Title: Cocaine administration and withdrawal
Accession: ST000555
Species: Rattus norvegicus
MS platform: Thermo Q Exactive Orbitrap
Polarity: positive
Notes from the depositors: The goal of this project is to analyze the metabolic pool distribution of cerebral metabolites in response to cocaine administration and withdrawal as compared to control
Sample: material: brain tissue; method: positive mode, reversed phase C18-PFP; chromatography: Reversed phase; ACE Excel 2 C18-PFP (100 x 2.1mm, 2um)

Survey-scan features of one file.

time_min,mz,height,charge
3.97,892.9,5.1e4,1
3.97,864.6,4.7e4,-
3.97,305.2,4.4e4,-
3.97,859.0,3.9e4,-
3.97,822.1,3.3e4,-
3.97,886.7,6.2e4,-
3.97,841.5,5.3e4,-
3.97,905.3,3.8e4,-
3.97,906.9,3.1e4,-
3.98,242.1,5.4e4,-
3.98,258.1,3.6e4,-
3.98,865.1,2.9e4,1
3.99,546.8,7.5e4,-
3.99,146.2,6.8e4,-
3.99,548.4,5.9e4,-
3.99,538.3,4.9e4,-
3.99,498.5,3.8e4,-
3.99,483.7,3.7e4,1
4.00,298.2,4.7e4,-
4.00,279.2,4.6e4,-
4.01,374.3,5.0e4,1
4.01,862.2,3.7e4,-
4.01,878.1,3.6e4,-
4.01,933.6,3.1e4,-
4.01,299.2,2.9e4,-
4.02,773.6,3.8e4,-
4.02,879.7,2.9e4,-
4.02,391.0,8.3e4,-
4.02,768.8,7.0e4,1
4.02,768.2,5.1e4,-
4.02,428.4,4.6e4,1
4.02,560.3,4.3e4,-
4.02,775.7,4.0e4,-
4.02,570.3,3.1e4,-
4.02,932.5,3.0e4,-
4.03,568.9,5.9e4,1
4.03,776.3,3.0e4,-
4.03,774.3,4.1e4,-
4.03,869.9,3.1e4,-
4.03,794.1,3.0e4,1
4.04,952.1,4.5e4,-
4.04,966.4,2.9e4,-
4.04,926.4,2.8e4,-
4.05,405.6,7.9e4,1
4.05,592.3,4.2e4,-
4.05,957.7,4.1e4,-
4.06,591.0,6.1e4,-
4.06,951.8,4.3e4,-
4.06,407.3,3.3e4,1
4.06,363.1,3.2e4,-
4.07,870.7,4.4e4,-
4.07,836.5,3.4e4,-
4.08,129.2,7.6e4,-
4.08,815.9,5.2e4,1
4.08,300.3,4.3e4,-
4.08,836.2,3.1e4,-
4.08,621.4,1.0e5,-
4.08,975.0,6.2e4,-
4.08,948.5,4.0e4,1
4.08,807.4,3.8e4,-
4.09,420.5,1.4e5,-
4.09,155.1,4.8e4,-
4.09,170.2,3.8e4,-
4.09,422.2,3.3e4,-
4.10,156.1,4.3e4,-
4.10,303.3,3.7e4,-
4.10,331.2,3.0e4,-
4.11,194.3,7.1e4,-
4.11,326.0,5.0e4,1
4.11,871.6,2.9e4,-
4.12,848.8,7.0e4,-
4.12,634.9,4.0e4,-
4.12,884.9,4.0e4,-
4.12,228.1,3.7e4,-
4.12,429.8,3.5e4,-
4.12,858.6,3.5e4,-
4.12,636.4,3.4e4,-
4.12,861.3,3.3e4,1
4.12,430.5,3.3e4,-
4.12,857.8,2.8e4,-
4.13,916.1,1.2e5,1
4.13,914.2,1.1e5,1
4.13,926.3,8.4e4,-
4.13,895.7,4.4e4,-
4.13,893.7,3.9e4,-
4.13,911.2,3.6e4,1
4.13,423.7,3.3e4,-
4.13,750.9,3.1e4,-
4.13,975.4,1.2e5,1
4.13,951.7,9.5e4,-
4.13,927.3,8.8e4,-
4.13,981.9,7.7e4,1
4.13,929.0,7.1e4,1
4.13,955.4,6.5e4,-
4.13,851.4,4.6e4,-
4.13,848.2,4.5e4,-
4.13,923.2,3.8e4,-
4.13,921.9,3.7e4,-
4.13,819.1,3.7e4,-
4.13,902.5,3.5e4,-
